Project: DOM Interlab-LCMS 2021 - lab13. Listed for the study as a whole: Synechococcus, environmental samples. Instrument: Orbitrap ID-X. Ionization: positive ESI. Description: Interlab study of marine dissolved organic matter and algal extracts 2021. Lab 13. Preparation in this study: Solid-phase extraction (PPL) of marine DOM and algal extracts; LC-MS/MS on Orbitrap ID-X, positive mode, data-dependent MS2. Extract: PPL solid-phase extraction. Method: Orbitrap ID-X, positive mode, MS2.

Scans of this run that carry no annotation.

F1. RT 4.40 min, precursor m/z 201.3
# strong [over 15%]
81.2; 123.2; 201.3
# weak [up to 15%]
57.1; 79.1; 95.2; 99.1; 99.2; 109.2; 127.2; 132.1; 137.2; 151.2; 183.3

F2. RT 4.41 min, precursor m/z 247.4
# strong [over 15%]
201.3; 229.4; 247.4
# weak [up to 15%]
173.5; 174.3; 186.3; 187.3; 188.3; 191.3; 200.3; 206.3; 247.3; 247.4; 247.4

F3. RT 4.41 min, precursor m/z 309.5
# strong [over 15%]
88.1; 149.2; 160.2; 165.3; 191.3; 192.3; 208.3; 247.4; 250.4; 252.4; 265.4; 291.4; 309.5; 309.5

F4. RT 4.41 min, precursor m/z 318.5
# strong [over 15%]
318.5; 318.5
# weak [up to 15%]
86.2; 101.2; 102.2; 187.3; 215.4; 265.4; 283.4; 287.4; 287.4; 300.5; 300.5; 318.4

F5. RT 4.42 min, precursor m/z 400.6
# strong [over 15%]
89.1; 133.2; 202.3; 239.4; 301.4; 321.4; 339.4; 349.5; 367.5; 367.5; 385.5
# weak [up to 15%]
123.2; 303.4; 349.4

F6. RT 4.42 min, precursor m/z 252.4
# strong [over 15%]
133.2; 134.2; 146.2; 161.2; 192.3; 193.3; 206.3; 220.3; 220.3; 234.3; 252.3; 252.4; 252.4; 252.4

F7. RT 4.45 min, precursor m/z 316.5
# strong [over 15%]
102.2; 123.2; 316.5
# weak [up to 15%]
62.1; 81.2; 84.2; 103.2; 115.2; 128.2; 184.4

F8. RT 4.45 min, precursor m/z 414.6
# strong [over 15%]
99.1; 169.2; 187.2; 379.5; 379.5
# weak [up to 15%]
111.2; 127.2; 145.2; 155.2; 173.2; 361.5; 397.5; 397.5; 414.6

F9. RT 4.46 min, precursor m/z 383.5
# strong [over 15%]
173.3; 173.5; 303.4; 348.5; 349.4; 349.5; 351.5; 365.5; 366.5; 367.5; 383.5; 383.6; 383.6; 383.7

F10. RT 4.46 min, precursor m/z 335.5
# strong [over 15%]
303.4; 335.5; 335.5; 335.5
# weak [up to 15%]
85.1; 173.5; 185.2; 275.4; 290.4; 294.4; 303.4; 317.4; 317.5; 318.4

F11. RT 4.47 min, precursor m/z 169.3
# strong [over 15%]
81.2; 109.2; 111.2; 123.2; 151.2; 169.2; 169.3
# weak [up to 15%]
79.1; 83.1; 95.2; 99.1; 137.2; 141.2; 141.2

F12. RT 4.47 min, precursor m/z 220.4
# strong [over 15%]
175.2; 176.2; 204.3
# weak [up to 15%]
58.1; 112.1; 119.2; 123.2; 147.2; 148.3; 162.3; 176.3; 185.8; 190.3; 204.3

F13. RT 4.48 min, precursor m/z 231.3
# strong [over 15%]
72.2; 216.3; 231.3
# weak [up to 15%]
55.1; 123.2; 132.2; 173.5; 187.3; 188.3; 203.3; 215.3; 231.3; 231.4; 231.4

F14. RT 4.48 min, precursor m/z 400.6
# strong [over 15%]
99.1; 111.2; 127.2; 155.2; 173.5; 187.2; 319.4; 337.5; 347.5; 365.4; 365.5; 383.5; 400.5; 400.6

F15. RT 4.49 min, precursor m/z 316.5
# strong [over 15%]
102.2; 123.2; 316.5
# weak [up to 15%]
62.1; 81.2; 84.2; 115.2; 128.2; 184.4; 316.5

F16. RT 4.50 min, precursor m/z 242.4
# strong [over 15%]
150.2; 168.3; 182.3; 182.3; 210.3; 224.3; 242.4; 242.4; 242.4; 242.4
# weak [up to 15%]
111.2; 132.1; 160.1; 224.4

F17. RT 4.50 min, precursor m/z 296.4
# strong [over 15%]
250.4; 296.4
# weak [up to 15%]
74.1; 105.2; 132.2; 149.2; 165.3; 178.3; 191.3; 192.3; 208.3; 238.3; 254.4; 296.5

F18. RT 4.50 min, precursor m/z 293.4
# strong [over 15%]
74.1; 133.2; 134.2; 136.2; 149.2; 165.3; 178.3; 191.3; 192.3; 208.3; 238.3; 250.4; 254.4; 277.4

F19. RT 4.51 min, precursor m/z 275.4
# strong [over 15%]
72.2; 84.1; 132.2; 144.2; 198.3; 258.4
# weak [up to 15%]
86.2; 116.2; 170.3; 243.4; 275.4; 275.4

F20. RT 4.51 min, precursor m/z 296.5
# strong [over 15%]
149.2; 165.3; 250.4; 296.4; 296.5
# weak [up to 15%]
74.1; 105.2; 132.2; 178.3; 191.3; 192.3; 208.3; 238.3; 296.5

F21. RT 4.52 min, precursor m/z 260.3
# strong [over 15%]
95.2; 111.2; 200.2; 260.3; 260.4
# weak [up to 15%]
59.1; 94.1; 102.2; 109.2; 135.2; 136.2; 152.2; 214.4; 260.4

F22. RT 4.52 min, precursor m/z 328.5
# strong [over 15%]
328.5; 328.5
# weak [up to 15%]
99.1; 117.2; 211.3; 254.4; 268.4; 268.4; 293.4; 293.4; 310.5; 311.4; 328.5; 328.5

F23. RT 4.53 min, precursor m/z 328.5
# strong [over 15%]
328.5; 328.5
# weak [up to 15%]
99.1; 117.2; 120.2; 173.5; 211.3; 247.3; 268.4; 293.4; 293.4; 311.4; 328.5; 328.5

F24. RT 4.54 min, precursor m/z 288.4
# strong [over 15%]
288.4; 288.5
# weak [up to 15%]
88.2; 125.2; 173.5; 235.3; 245.4; 253.4; 256.4; 257.4; 271.4; 288.4; 288.4; 288.6

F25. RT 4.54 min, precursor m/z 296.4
# strong [over 15%]
165.3; 250.4; 296.4; 296.5
# weak [up to 15%]
74.1; 132.2; 149.2; 160.2; 191.3; 192.3; 208.3; 238.3; 254.4; 296.5

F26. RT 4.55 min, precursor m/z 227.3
# strong [over 15%]
84.2; 167.2; 227.4
# weak [up to 15%]
85.2; 93.2; 107.2; 121.2; 125.2; 139.2; 149.2; 163.2; 179.3; 181.3; 209.3

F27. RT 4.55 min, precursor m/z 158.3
# strong [over 15%]
81.2; 95.2; 158.3; 158.3
# weak [up to 15%]
55.1; 59.1; 60.1; 69.1; 71.2; 98.2; 140.2; 141.2; 158.2; 158.3

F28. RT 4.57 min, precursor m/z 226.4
# strong [over 15%]
84.2; 226.4
# weak [up to 15%]
85.0; 103.1; 112.2; 118.1; 144.1; 162.2; 166.3; 173.5; 194.3; 226.3; 226.4; 226.4

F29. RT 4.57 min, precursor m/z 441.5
# strong [over 15%]
283.4; 285.4; 441.5
# weak [up to 15%]
223.3; 226.3; 253.4; 258.4; 271.4; 284.4; 286.4; 297.4; 299.4; 313.4; 314.5

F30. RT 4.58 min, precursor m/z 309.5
# strong [over 15%]
59.1; 277.4; 291.4; 291.4; 292.4; 309.5; 309.5; 309.5
# weak [up to 15%]
231.3; 245.3; 246.4; 249.4; 268.4; 309.4

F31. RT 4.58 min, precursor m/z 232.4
# strong [over 15%]
172.3; 186.3; 214.4; 232.4
# weak [up to 15%]
106.1; 134.2; 137.2; 158.3; 158.3; 199.3; 214.3; 232.3; 232.3; 232.4

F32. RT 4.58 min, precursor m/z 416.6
# strong [over 15%]
173.5; 239.4; 317.4; 335.4; 353.5; 363.5; 363.5; 381.5; 381.5; 382.5; 399.5; 416.6; 416.6; 416.6

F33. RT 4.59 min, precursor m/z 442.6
# strong [over 15%]
284.4; 286.4; 407.5; 425.6; 442.5
# weak [up to 15%]
173.5; 285.4; 314.5; 343.5; 361.5; 389.5; 407.5; 442.6; 442.6

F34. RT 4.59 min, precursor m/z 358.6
# strong [over 15%]
114.2; 228.4; 245.4; 358.6; 358.6
# weak [up to 15%]
132.2; 147.2; 227.4; 323.4; 340.6; 341.5; 341.6; 358.5; 358.6

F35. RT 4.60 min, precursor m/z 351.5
# strong [over 15%]
173.5; 275.4; 276.4; 289.4; 290.4; 293.4; 303.4; 321.4; 321.5; 335.5; 335.5; 336.4; 336.5; 337.5

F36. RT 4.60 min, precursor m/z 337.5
# strong [over 15%]
287.4; 305.4; 319.4; 319.5; 337.5; 337.5; 337.6
# weak [up to 15%]
260.3; 277.4; 278.4; 287.4; 292.4; 305.5; 320.4

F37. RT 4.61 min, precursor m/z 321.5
# strong [over 15%]
271.4; 289.4; 303.4; 321.5; 321.5
# weak [up to 15%]
178.3; 201.3; 229.3; 243.4; 257.3; 261.4; 277.4; 321.4; 321.5

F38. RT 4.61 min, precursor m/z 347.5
# strong [over 15%]
315.4; 347.5; 347.5
# weak [up to 15%]
86.2; 173.5; 255.4; 283.4; 285.4; 287.4; 307.4; 313.4; 316.5; 329.4; 347.5

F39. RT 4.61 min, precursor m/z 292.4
# strong [over 15%]
292.4; 292.5; 292.5
# weak [up to 15%]
130.2; 136.2; 175.3; 232.4; 251.4; 260.4; 261.3; 261.4; 274.4; 275.4; 292.4

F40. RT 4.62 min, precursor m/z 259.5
# strong [over 15%]
69.1; 114.2; 129.2; 146.3; 242.4; 259.5
# weak [up to 15%]
79.1; 96.2; 97.2; 156.3; 173.1; 227.4; 241.4

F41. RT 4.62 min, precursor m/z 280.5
# strong [over 15%]
212.3; 280.5
# weak [up to 15%]
127.2; 180.3; 181.3; 199.2; 217.3; 220.4; 248.3; 262.4; 280.4; 280.4; 280.4; 280.5

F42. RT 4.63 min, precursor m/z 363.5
# strong [over 15%]
303.4; 331.5; 332.5; 363.5; 363.6
# weak [up to 15%]
173.5; 229.3; 257.3; 271.4; 345.5; 346.5; 346.5; 363.5; 363.6

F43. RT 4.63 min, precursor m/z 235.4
# strong [over 15%]
203.3; 235.4
# weak [up to 15%]
146.2; 160.3; 175.3; 188.3; 217.3; 235.3

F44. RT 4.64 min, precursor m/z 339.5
# strong [over 15%]
84.1; 136.2; 137.2; 179.2; 196.3; 322.4; 339.5; 339.5
# weak [up to 15%]
119.2; 144.2; 147.2; 202.3; 262.4; 307.4

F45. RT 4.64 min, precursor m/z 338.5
# strong [over 15%]
84.1; 136.2; 137.2; 179.2; 196.3; 338.5; 338.5; 338.6
# weak [up to 15%]
119.2; 144.2; 147.2; 202.3; 307.4; 322.4

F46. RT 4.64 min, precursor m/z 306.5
# strong [over 15%]
88.2; 104.2; 176.3; 206.3; 243.4; 247.4; 247.4; 274.3; 275.4; 275.4; 289.4; 289.4; 290.4
# weak [up to 15%]
261.4

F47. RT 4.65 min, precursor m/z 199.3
# strong [over 15%]
55.1; 74.2; 79.1; 85.1; 91.1; 93.2; 107.2; 121.2; 135.2; 139.2; 149.2; 163.2; 181.3; 199.3

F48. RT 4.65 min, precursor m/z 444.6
# strong [over 15%]
345.5; 349.4; 363.5; 363.5; 381.5; 391.5; 391.5; 409.5; 409.6; 427.5; 427.6; 444.6; 444.6; 444.6

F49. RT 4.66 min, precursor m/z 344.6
# strong [over 15%]
89.1; 90.2; 133.2; 134.2; 328.5
# weak [up to 15%]
86.2; 87.1; 177.3; 178.3; 222.4; 240.4; 284.5; 311.4; 329.5

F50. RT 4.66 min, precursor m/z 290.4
# strong [over 15%]
99.1; 290.4; 290.5
# weak [up to 15%]
71.1; 231.3; 290.5

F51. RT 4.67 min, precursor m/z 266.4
# strong [over 15%]
234.3; 248.4; 266.4; 266.4; 266.4
# weak [up to 15%]
117.2; 188.3; 190.3; 206.3; 216.3; 216.3; 230.3; 234.3; 266.5

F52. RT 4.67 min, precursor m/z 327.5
# strong [over 15%]
89.1; 133.2
# weak [up to 15%]
87.1; 90.2; 134.2; 173.5; 177.3; 239.4; 283.5; 327.5; 327.5

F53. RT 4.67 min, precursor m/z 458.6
# strong [over 15%]
359.5; 363.5; 377.5; 387.5; 391.5; 395.5; 405.5; 405.6; 423.5; 423.5; 423.6; 441.6; 458.6; 458.6

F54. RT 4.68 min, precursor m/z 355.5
# strong [over 15%]
337.5; 338.5; 355.5; 355.5; 355.6
# weak [up to 15%]
189.3; 260.3; 278.4; 306.4; 320.4; 321.5; 323.4; 324.4; 339.4

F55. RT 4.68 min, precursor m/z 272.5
# strong [over 15%]
58.1; 123.2; 272.4; 272.5
# weak [up to 15%]
81.2; 84.2; 115.2; 140.3; 152.2; 212.3; 240.3; 272.4; 272.4; 272.4

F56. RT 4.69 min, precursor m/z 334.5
# strong [over 15%]
334.5; 334.5
# weak [up to 15%]
162.3; 203.3; 230.4; 258.4; 275.4; 293.4; 303.4; 303.4; 316.5; 317.5; 334.5; 334.6

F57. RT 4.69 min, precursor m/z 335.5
# strong [over 15%]
173.5; 205.3; 259.4; 277.4; 279.2; 287.4; 292.4; 305.4; 305.5; 306.4; 319.4; 319.5; 320.4; 320.5

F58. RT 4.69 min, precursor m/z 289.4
# strong [over 15%]
99.1; 289.4; 289.4
# weak [up to 15%]
71.1; 100.2; 158.3; 173.5; 229.4; 231.3; 243.4; 257.4; 271.4; 271.4; 289.5

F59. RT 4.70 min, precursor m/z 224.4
# strong [over 15%]
93.2; 114.1; 142.1; 164.3; 165.2; 192.3; 224.4; 224.4
# weak [up to 15%]
79.1; 121.2; 160.1; 164.3; 206.3; 224.3

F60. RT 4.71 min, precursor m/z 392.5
# strong [over 15%]
149.2; 392.6; 392.6; 392.6
# weak [up to 15%]
150.2; 173.5; 311.4; 351.5; 361.5; 361.5; 374.5; 375.5; 375.5; 392.5

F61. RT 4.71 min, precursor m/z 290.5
# strong [over 15%]
99.1; 290.4; 290.5
# weak [up to 15%]
71.1; 100.1; 203.3; 231.3; 290.5

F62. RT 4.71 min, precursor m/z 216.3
# strong [over 15%]
93.2; 135.2; 163.2; 199.3
# weak [up to 15%]
79.1; 85.1; 91.1; 107.2; 107.2; 117.2; 121.2; 145.2; 153.2; 181.3

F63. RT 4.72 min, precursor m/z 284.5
# strong [over 15%]
59.1; 89.1; 117.2; 267.4
# weak [up to 15%]
87.1; 103.1; 131.2; 133.2; 161.2; 207.3; 210.4; 284.4; 284.5; 284.5

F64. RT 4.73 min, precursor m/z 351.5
# strong [over 15%]
319.4; 333.5; 334.5; 351.5; 351.5; 351.6
# weak [up to 15%]
274.4; 291.4; 301.4; 302.4; 306.4; 320.4; 333.4; 351.5

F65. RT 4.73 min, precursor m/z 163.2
# strong [over 15%]
79.1; 91.1; 93.2; 105.1; 107.2; 117.2; 121.2; 135.2; 145.2; 163.2; 163.2
# weak [up to 15%]
95.1; 105.2; 115.2

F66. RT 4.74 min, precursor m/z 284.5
# strong [over 15%]
59.1; 89.1; 117.2; 267.4; 284.5
# weak [up to 15%]
87.1; 103.1; 133.2; 161.2; 207.3; 210.4; 266.4; 284.4; 284.5

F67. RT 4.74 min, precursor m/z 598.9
# strong [over 15%]
142.2; 184.3
# weak [up to 15%]
124.2; 125.2; 140.2; 146.9; 166.3; 173.5; 185.3; 216.3; 545.7; 563.7; 564.7; 598.8

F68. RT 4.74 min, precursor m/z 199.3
# strong [over 15%]
79.1; 91.1; 93.2; 107.2; 107.2; 117.2; 135.2; 153.2; 163.2; 199.3
# weak [up to 15%]
85.1; 121.2; 145.2; 181.3

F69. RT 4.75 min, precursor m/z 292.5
# strong [over 15%]
275.4; 292.4; 292.5
# weak [up to 15%]
99.1; 126.2; 142.2; 217.3; 232.4; 247.4; 251.4; 260.4; 261.4; 292.4; 292.5

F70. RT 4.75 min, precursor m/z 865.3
# strong [over 15%]
138.2; 142.2; 173.5; 187.3; 253.4; 330.5; 401.6; 544.8; 545.8; 762.1; 763.1; 865.3
# weak [up to 15%]
361.6; 649.0

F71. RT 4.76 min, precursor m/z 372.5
# strong [over 15%]
86.2; 89.1; 173.5; 177.3; 195.3; 309.4; 319.4; 337.4; 337.5; 355.5; 355.5; 372.5; 372.6; 372.6

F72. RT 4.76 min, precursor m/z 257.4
# strong [over 15%]
98.2; 197.3; 257.4; 257.4
# weak [up to 15%]
83.1; 86.2; 95.2; 137.2; 151.2; 179.2; 225.3; 257.3; 257.4; 257.4

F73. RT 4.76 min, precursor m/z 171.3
# strong [over 15%]
81.2; 93.2; 107.2; 111.2; 125.2; 135.2; 153.2
# weak [up to 15%]
72.1; 79.1; 89.2; 91.1; 95.1; 171.3; 171.3

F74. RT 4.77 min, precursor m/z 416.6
# strong [over 15%]
89.1; 101.2; 133.2; 173.5; 201.3; 319.4; 337.5; 355.5; 365.5; 383.5; 383.5; 401.5; 401.5; 401.6

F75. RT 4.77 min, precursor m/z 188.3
# strong [over 15%]
86.2; 100.2; 107.2; 125.2; 128.3; 142.3; 153.2; 171.3; 188.3; 188.4
# weak [up to 15%]
57.1; 93.2; 132.2; 188.3

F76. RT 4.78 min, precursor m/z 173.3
# strong [over 15%]
67.1; 71.1; 79.1; 85.1; 95.1; 113.2; 123.2; 127.2
# weak [up to 15%]
55.1; 141.2; 155.2; 159.2; 173.3; 173.3

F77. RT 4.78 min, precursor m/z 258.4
# strong [over 15%]
142.2; 170.2
# weak [up to 15%]
80.1; 114.2; 152.3; 184.3; 199.3; 223.3; 227.3; 258.4; 258.4; 258.4; 258.4

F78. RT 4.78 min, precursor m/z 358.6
# strong [over 15%]
87.1; 89.1; 103.1; 133.2; 341.5; 358.6
# weak [up to 15%]
131.2; 147.2; 175.3; 177.3; 235.4; 323.4; 341.5; 358.5

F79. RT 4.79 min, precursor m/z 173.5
# strong [over 15%]
67.1; 71.1; 79.1; 85.1; 95.1; 113.2; 123.2; 127.2
# weak [up to 15%]
55.1; 97.2; 124.2; 141.2; 155.2; 173.3

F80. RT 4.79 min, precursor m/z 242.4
# strong [over 15%]
95.2; 122.2; 182.3; 242.4
# weak [up to 15%]
80.1; 81.2; 88.1; 93.2; 108.2; 123.2; 126.2; 150.2; 168.3; 210.3

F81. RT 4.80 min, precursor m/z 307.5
# strong [over 15%]
88.2; 247.4; 307.4; 307.5; 307.5
# weak [up to 15%]
97.2; 135.2; 243.4; 247.4; 275.4; 275.4; 275.4; 289.4; 289.4

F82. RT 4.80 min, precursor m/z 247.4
# strong [over 15%]
74.1; 86.2; 146.3; 201.3; 229.4; 247.4
# weak [up to 15%]
56.1; 186.3; 187.3; 197.3; 215.3; 247.4; 247.4; 247.4

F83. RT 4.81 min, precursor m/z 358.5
# strong [over 15%]
87.1; 89.1; 103.1; 133.2; 147.2; 177.3; 323.4; 340.5; 341.5; 358.5; 358.6; 358.6
# weak [up to 15%]
175.3; 341.5

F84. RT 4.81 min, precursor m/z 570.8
# strong [over 15%]
83.1; 174.3; 570.8
# weak [up to 15%]
88.2; 110.2; 112.2; 124.2; 128.2; 156.3; 172.3; 175.3; 280.4; 535.7; 570.8

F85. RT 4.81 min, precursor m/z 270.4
# strong [over 15%]
210.4; 252.4; 270.4; 270.4; 270.4; 270.5
# weak [up to 15%]
81.2; 84.2; 93.2; 111.2; 173.5; 196.3; 234.4; 270.4

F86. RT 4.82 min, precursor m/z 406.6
# strong [over 15%]
300.4; 389.5; 389.6; 406.6; 406.6; 406.6
# weak [up to 15%]
173.5; 216.3; 347.5; 353.5; 371.5; 375.5; 388.5; 406.7

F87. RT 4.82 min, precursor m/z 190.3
# strong [over 15%]
149.2; 190.3; 190.3; 190.3
# weak [up to 15%]
85.1; 121.1; 121.2; 123.2; 127.2; 134.2; 155.2; 172.3; 173.3; 190.3

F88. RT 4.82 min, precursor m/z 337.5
# strong [over 15%]
287.4; 305.4; 337.5; 337.5; 337.6
# weak [up to 15%]
173.5; 273.4; 277.4; 278.4; 305.5; 319.4; 319.5; 320.4; 320.5

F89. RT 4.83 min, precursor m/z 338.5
# strong [over 15%]
338.5; 338.5; 338.6
# weak [up to 15%]
279.4; 289.4; 306.4; 307.4; 320.4; 320.5; 320.5; 321.5; 322.4; 338.5; 338.5

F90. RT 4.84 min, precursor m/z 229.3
# strong [over 15%]
170.2; 187.2; 229.3
# weak [up to 15%]
95.2; 105.2; 109.2; 123.2; 133.2; 155.2; 165.3; 170.3; 184.3; 229.3; 229.4

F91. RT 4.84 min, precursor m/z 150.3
# strong [over 15%]
107.2; 150.3
# weak [up to 15%]
91.1; 94.2; 105.2; 106.1; 108.2; 108.2; 109.2; 119.2; 122.2; 150.2; 150.2; 150.2
